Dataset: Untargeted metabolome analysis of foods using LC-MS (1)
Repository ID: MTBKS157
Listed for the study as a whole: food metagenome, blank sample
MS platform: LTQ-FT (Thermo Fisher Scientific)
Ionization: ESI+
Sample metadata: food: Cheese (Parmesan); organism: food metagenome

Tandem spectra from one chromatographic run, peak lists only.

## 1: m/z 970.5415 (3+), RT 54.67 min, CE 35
strong (>30%): 931.6914 941.2321 1235.3918 1340.3835
medium (5-30%): 547.8278 576.4189 633.1058 730.9835 742.5082 795.7565 859.6618 880.1064 882.6908 893.9664 898.7887 908.3492 908.9805 916.4237 921.8403 997.4549 1029.4825 1054.1444 1084.7864 1094.7626 1151.7555 1192.5396 1320.5800 1396.6943 1449.5311 1645.5914 1758.8629 1965.8678 1967.5184 1986.5580
weak (<5%): 899.8237 939.3185

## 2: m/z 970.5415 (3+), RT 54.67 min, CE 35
strong (>30%): 1912.9879 1973.1923 1978.7477 1979.3962 1990.4972
medium (5-30%): 802.1135 953.5022 1235.2856 1841.8461 1891.2878 1895.3240 1905.3661 1929.3629 1948.5502 1952.0438 1954.9216 1956.1835 1975.5009 1983.9739 1984.9022 1985.9052 1986.7194 1987.7483 1991.4553 1993.7670
weak (<5%): 961.6458 1886.9265 1911.2076 1940.7371 1957.9270 1967.7120 1974.3586

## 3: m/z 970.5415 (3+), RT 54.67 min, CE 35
strong (>30%): 931.8636 941.2684 1235.7480 1340.1938 1340.8464
medium (5-30%): 576.4678 730.9957 731.7220 742.4815 795.7613 803.3320 859.7441 880.2092 882.7504 894.0850 898.7388 908.5864 916.4842 931.2316 997.8193 1006.7288 1029.4944 1030.6367 1054.2810 1084.8990 1094.7428 1127.9127 1151.8500 1192.5281 1235.1188 1320.5471 1397.0184 1449.6143 1450.6879 1758.6746 1759.7098

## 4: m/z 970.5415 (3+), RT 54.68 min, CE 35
strong (>30%): 932.0745 941.7918 1236.0139 1340.9965
medium (5-30%): 576.6736 731.3643 742.4966 795.9604 860.1895 880.2689 894.3374 898.7766 908.7913 916.5340 933.1710 941.0436 997.9954 998.7251 1029.4907 1030.4398 1055.0509 1085.3975 1094.7944 1151.8859 1152.8867 1192.5007 1193.5305 1228.0353 1341.8732 1397.7628 1449.5115 1929.5110 1983.9098 1991.6337 1992.6422 1995.1487

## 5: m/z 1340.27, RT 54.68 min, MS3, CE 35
strong (>30%): 1034.8760 1055.2228 1066.4047 1130.3245 1131.7515 1176.8151 1213.7793 1230.8096 1239.3857 1250.0719 1251.4941 1266.1660 1317.2352
medium (5-30%): 375.7846 436.6992 749.5098 752.2240 766.3973 777.5817 801.7697 852.9915 864.9296 946.4675 999.1689 1011.0753 1011.7109 1029.6185 1036.1470 1040.7921 1126.6259 1150.0386 1194.8369 1219.4463 1256.7269 1270.7656 1287.2300

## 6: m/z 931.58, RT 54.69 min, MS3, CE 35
strong (>30%): 494.0347 617.6060 625.4084 672.5726 700.5707 736.9465 758.2286 770.8478 807.2571 816.9703 827.2523 839.4770 868.7486 880.0731 893.7682 909.2881
medium (5-30%): 292.0336 376.3839 455.1811 512.2101 534.5708 612.3906 624.6923 719.5103 730.9417 752.8746 767.2870 781.6970 783.3732 848.7446 864.4136 866.4366 889.0670 896.7413 906.9205 921.5837

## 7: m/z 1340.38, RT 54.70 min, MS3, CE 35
strong (>30%): 686.5797 748.3999 1020.8533 1112.1353 1160.5968 1221.7871 1235.3119 1275.7825
medium (5-30%): 478.5659 620.5258 670.7966 722.6168 826.3678 846.6603 911.2560 924.2377 999.2783 1013.4517 1036.5377 1074.6765 1077.8829 1130.0186 1131.3484 1137.4385 1148.2551 1149.5928 1154.2778 1168.1337 1179.0269 1181.0225 1211.9626 1263.7002 1267.9768 1300.6892 1302.7260 1328.8916

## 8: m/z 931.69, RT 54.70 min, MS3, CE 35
strong (>30%): 658.2413 697.5880 711.8306 807.6880 810.0892 834.6097 839.5736 866.3004 868.6144 879.8394 882.6135
medium (5-30%): 353.3806 574.5189 638.7233 654.5687 656.4783 672.6179 683.6374 730.4698 740.4999 750.4205 769.5532 782.3585 785.3779 787.3351 789.6384 795.5482 796.9360 801.0269 817.1670 843.4959 877.5812 887.3333 908.3594 910.7906 916.6285

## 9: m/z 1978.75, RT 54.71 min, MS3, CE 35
strong (>30%): 1887.8066 1917.0530 1939.0986 1940.7639 1941.7351 1944.9514 1956.5469 1964.7727 1967.4739 1970.6458 1974.4802
medium (5-30%): 830.3113 1680.6738 1844.1355 1885.5759 1886.8948 1896.5022 1902.1592 1905.0144 1925.4011 1932.5459 1937.5369 1951.7292 1952.5891 1957.5139 1958.6218 1960.5591 1962.6689 1963.3894 1966.6887 1968.4690 1975.2551 1976.8853
weak (<5%): 1929.6277 1953.3062 1965.5769

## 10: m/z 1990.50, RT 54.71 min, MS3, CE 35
strong (>30%): 1891.4387 1897.4236 1951.2134 1972.2065 1978.3389
medium (5-30%): 1855.5073 1869.4829 1887.9929 1901.9941 1916.2908 1923.3706 1927.1672 1932.3892 1933.6941 1934.4995 1948.7153 1952.0652 1953.9949 1961.0979 1966.5037 1967.8416 1968.5037 1969.1833 1971.4072 1976.0886 1976.8342 1984.9346 1988.1196
weak (<5%): 1311.0210 1832.8420 1885.9771 1921.4104 1950.1572 1957.8508 1974.2297 1979.9934

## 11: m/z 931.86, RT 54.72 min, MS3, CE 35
strong (>30%): 539.5249 589.2386 743.0269 783.9669 822.9711 826.1196 851.6009 856.3413 882.6296 886.9390 887.7206 888.9091 894.1662 916.3945
medium (5-30%): 421.6014 489.1187 568.7902 575.8094 601.9423 625.5989 654.3812 655.8946 656.5273 680.5874 719.3834 720.7095 730.1043 741.8478 801.4807 807.6611 812.0821 839.3671 845.0872 850.2083 864.6447 908.5212

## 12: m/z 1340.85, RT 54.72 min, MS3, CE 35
strong (>30%): 914.6174 946.6460 968.0819 999.1360 1036.7540 1116.2177 1146.7878 1169.6632 1171.0532 1203.6036 1221.0880 1225.8934 1258.4106 1268.0095 1284.4430 1301.1777 1323.2377
medium (5-30%): 473.1277 625.5338 774.5156 801.5012 871.5270 909.3922 934.7050 1041.7876 1075.9619 1077.4985 1130.3396 1136.0291 1139.8657 1161.6210 1192.3295 1230.7012 1242.9869 1276.1575 1317.2186

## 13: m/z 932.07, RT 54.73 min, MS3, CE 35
strong (>30%): 676.6512 823.5412 824.4411 845.2014 856.5645 879.9976 882.7073 888.0955 894.0459
medium (5-30%): 410.4274 439.5253 445.0694 518.4719 524.5917 547.5164 557.2877 616.3773 720.6858 768.6414 774.7249 783.5671 796.9348 798.6050 815.3109 831.4525 837.8160 842.8555 843.7758 889.4343 894.8709 908.7225 910.4880 916.4439 917.2379 921.7413 923.0137

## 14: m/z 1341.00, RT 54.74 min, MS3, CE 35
strong (>30%): 671.4056 865.7416 880.4520 947.8184 1126.4980 1157.8148 1161.3496 1162.5037 1178.4401 1186.1189 1203.7225 1204.7800 1217.8560 1222.9017 1226.6185 1230.8927 1256.5693 1320.2373 1323.1528 1326.3057
medium (5-30%): 559.7458 572.2224 668.5885 706.4053 1057.2180 1113.5343 1130.8481 1171.8757 1174.9558 1193.6201 1206.9338 1218.9535 1268.1105 1282.2507 1317.7766 1319.0630

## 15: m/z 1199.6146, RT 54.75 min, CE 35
strong (>30%): 735.3613 806.5356 1034.5105
medium (5-30%): 491.3594 570.2807 638.4039 709.3804 905.4088 935.4762 1006.5854 1181.5548
weak (<5%): 681.4419

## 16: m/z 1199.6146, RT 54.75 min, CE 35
strong (>30%): 735.4250 806.4106 1034.4777
medium (5-30%): 491.2532 570.3921 709.4055 710.4209 736.4511 790.4432 807.5991 935.4900 1035.5542 1181.5619
weak (<5%): 905.4229

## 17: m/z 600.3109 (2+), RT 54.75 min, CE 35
strong (>30%): 465.1973 491.2693 709.4097 735.4416 1034.5227
medium (5-30%): 295.0546 394.2260 437.1795 517.7897 638.3777 806.4199 935.4470
weak (<5%): 503.8876 562.4400

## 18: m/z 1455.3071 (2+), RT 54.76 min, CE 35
strong (>30%): 898.7643 1094.7583 1151.8256 1192.5680 1264.9139 1320.4895 1340.2334 1396.7548 1590.1527 1645.7096 1718.0612 1758.7855 1881.1268 1955.0919 1978.6071 1994.4138 1999.4999
medium (5-30%): 742.4101 916.4547 1029.4791 1235.1870 1361.8510 1431.7455 1815.9039 1865.0247 1901.5281 1945.2694 1949.2985 1950.8879 1958.9501 1963.4890 1964.6741 1965.7297 1984.6461 1991.8324 1992.8566

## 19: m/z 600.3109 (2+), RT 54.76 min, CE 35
strong (>30%): 465.1759 491.3105 709.4088 735.4199 935.4248 1034.5547
medium (5-30%): 394.2815 437.1077 466.2534 492.4092 517.8106 562.3201 638.3897 710.4712 736.5273 806.5172 936.4133 1035.4979
weak (<5%): 807.5927

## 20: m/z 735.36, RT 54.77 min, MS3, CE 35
strong (>30%): 491.3197 570.2938
medium (5-30%): 227.1560 326.1880 425.3684 452.9922 471.3544 542.4481 717.4832

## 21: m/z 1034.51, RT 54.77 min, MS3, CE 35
strong (>30%): 471.2606 719.3397 790.5455 892.4160 935.5034 1006.4744 1016.5934
medium (5-30%): 425.3845 488.3054 524.2644 552.4247 564.4048 570.4783 574.5011 610.3827 620.3923 641.2902 691.6366 699.2725 709.3433 717.6891 735.2870 740.3188 762.4812 772.5060 775.1771 788.3755 808.4258 821.3022 864.4395 887.5323 917.0360 945.7179 963.5656 989.5361 999.3877

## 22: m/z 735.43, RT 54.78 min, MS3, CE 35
strong (>30%): 491.3098 570.3119
medium (5-30%): 227.0432 326.1012 425.2959 471.3353 542.4517 717.5792

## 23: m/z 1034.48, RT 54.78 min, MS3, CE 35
strong (>30%): 719.3959 790.5455 935.5077 963.4358 1006.5703 1016.3926
medium (5-30%): 394.0255 425.4306 465.4638 471.0286 473.1549 531.2213 542.6482 554.5798 564.4162 570.4216 620.3441 623.4209 637.3337 641.3894 673.4543 681.6720 701.0157 709.5222 717.4111 740.2778 772.3608 788.5203 808.6925 864.5388 887.5677 892.6074 917.4901 937.5509 989.2427 998.6646

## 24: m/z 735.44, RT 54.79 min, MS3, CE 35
strong (>30%): 326.1318 491.3740 570.3542
medium (5-30%): 227.0900 425.3412 453.3631 471.3621 542.3571 717.3238
weak (<5%): 638.3754

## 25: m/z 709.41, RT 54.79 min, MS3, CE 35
strong (>30%): 562.3845 638.2957 681.4523
medium (5-30%): 245.2173 392.3566 465.2950 496.3126 511.3067 517.2206 539.1820 567.3828 610.3364 636.4876 664.3828 691.4847
weak (<5%): 437.3129

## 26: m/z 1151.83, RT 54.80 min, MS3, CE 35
strong (>30%): 1034.6136 1052.7637 1134.1650 1134.9127
medium (5-30%): 410.3534 439.7067 541.8002 623.6801 639.8583 694.5229 773.5661 808.4678 839.0117 846.8683 876.7963 898.5939 904.7568 920.8973 989.5851 1006.6460 1017.7960 1091.8275 1116.8898
weak (<5%): 792.6398 879.8158

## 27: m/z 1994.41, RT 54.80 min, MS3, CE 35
strong (>30%): 1907.4922 1912.7424 1933.7402 1938.2844 1957.9099 1965.2527 1982.8147 1986.6245 1989.3198
medium (5-30%): 1844.3875 1848.0898 1856.3381 1908.3235 1926.7615 1931.2742 1936.3220 1937.0200 1939.7805 1941.2244 1943.2786 1946.5342 1948.4717 1950.8179 1952.6548 1956.4893 1960.2102 1961.9565 1963.3489 1971.2078 1979.6101 1983.8723 1984.5837 1987.7600 1989.9890 1991.5725 1992.7520

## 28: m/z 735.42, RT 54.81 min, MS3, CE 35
strong (>30%): 326.1381 491.2524 570.3333
medium (5-30%): 226.9313 425.3127 453.1324 471.2841 542.4160 638.3927 717.4666

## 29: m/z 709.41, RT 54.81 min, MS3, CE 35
strong (>30%): 638.3799 664.4680 681.4996
medium (5-30%): 245.1501 392.2532 420.4725 437.1465 463.3408 465.2938 511.3905 517.3856 539.3975 562.4724 567.4460 610.3342 640.2414 691.4576
weak (<5%): 217.1840 321.2381 397.3959 636.5657

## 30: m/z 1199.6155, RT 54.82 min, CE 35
strong (>30%): 735.5045 806.3562 1034.4800
medium (5-30%): 491.3082 570.2672 709.3906 905.4336 935.5142 1181.5649
weak (<5%): 641.3894

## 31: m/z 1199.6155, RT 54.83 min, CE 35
strong (>30%): 709.3942 735.3970 806.4268 1034.4918
medium (5-30%): 491.2753 570.3503 736.4330 807.4218 905.3658 935.4935 1035.5802 1181.5909
weak (<5%): 681.4707 936.4941 1006.5522

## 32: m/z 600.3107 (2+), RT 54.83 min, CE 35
strong (>30%): 465.2913 491.3931 709.3860 735.4776 1034.5813
medium (5-30%): 295.1184 394.1445 437.2613 517.7152 562.3365 638.2880 806.4407 935.4304

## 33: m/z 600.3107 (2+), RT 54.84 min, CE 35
strong (>30%): 465.2090 491.3281 709.3742 735.4162 1034.4667
medium (5-30%): 295.0493 394.1737 437.2317 466.2934 492.4370 517.8888 638.4069 710.3720 736.5026 806.4329 935.4599 936.5312 1035.6511
weak (<5%): 503.8479 562.3970 807.4933

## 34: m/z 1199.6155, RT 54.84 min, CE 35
strong (>30%): 735.4244 736.4270 807.5066 1035.5770
medium (5-30%): 491.2718 492.3443 570.3228 571.3134 709.4510 710.4265 737.4504 806.5333 906.4958 935.7229 936.5422 1034.5536 1036.5422 1182.5426
weak (<5%): 682.4178 711.4580 1007.7737

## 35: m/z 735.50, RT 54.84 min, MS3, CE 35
strong (>30%): 491.3331 570.4240
medium (5-30%): 226.9684 326.2274 425.2188 471.3613 473.4105 542.4682 717.4081
weak (<5%): 453.3175

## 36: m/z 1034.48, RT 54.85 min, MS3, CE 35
strong (>30%): 790.4938 892.5258 963.4546 1006.6157 1016.5519
medium (5-30%): 425.2183 453.2715 471.3400 570.1943 592.2438 620.5187 673.2902 681.6432 683.7107 689.5107 699.3149 701.5667 709.2052 717.2862 719.4196 722.3312 740.3159 762.4890 772.6351 788.5892 808.3855 836.5048 842.6339 846.5381 864.4585 887.4420 917.6135 935.3513 988.6970 989.6064 998.3926

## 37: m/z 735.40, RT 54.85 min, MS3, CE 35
strong (>30%): 326.1962 491.3489 570.3171
medium (5-30%): 425.3436 453.2506 471.2463 542.3391 717.5600
weak (<5%): 227.0726

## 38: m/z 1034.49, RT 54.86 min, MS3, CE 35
strong (>30%): 709.5714 790.3645 864.4525 935.5551 1006.5886 1016.5604
medium (5-30%): 425.4494 453.1301 471.3710 472.8701 488.5065 498.2759 542.2468 564.4974 570.2741 584.3690 602.4153 641.4290 673.3580 691.5536 699.4312 701.3418 717.3549 719.3749 740.5053 747.3600 772.5861 788.6028 808.4700 848.5104 887.4991 899.6470 917.5411 963.4312 989.4658 998.5566

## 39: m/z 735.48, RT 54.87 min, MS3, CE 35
strong (>30%): 491.3470 570.2955
medium (5-30%): 227.1797 326.2914 425.4248 471.2974 473.3749 542.4812 638.3796
weak (<5%): 428.4485

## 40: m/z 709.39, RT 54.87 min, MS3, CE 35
strong (>30%): 638.4120 664.3776 681.3851 691.4666
medium (5-30%): 392.1935 437.4247 465.2126 511.3774 539.3387 562.4365 567.3223 610.4709 612.4768 636.5016
weak (<5%): 349.4049 420.2357
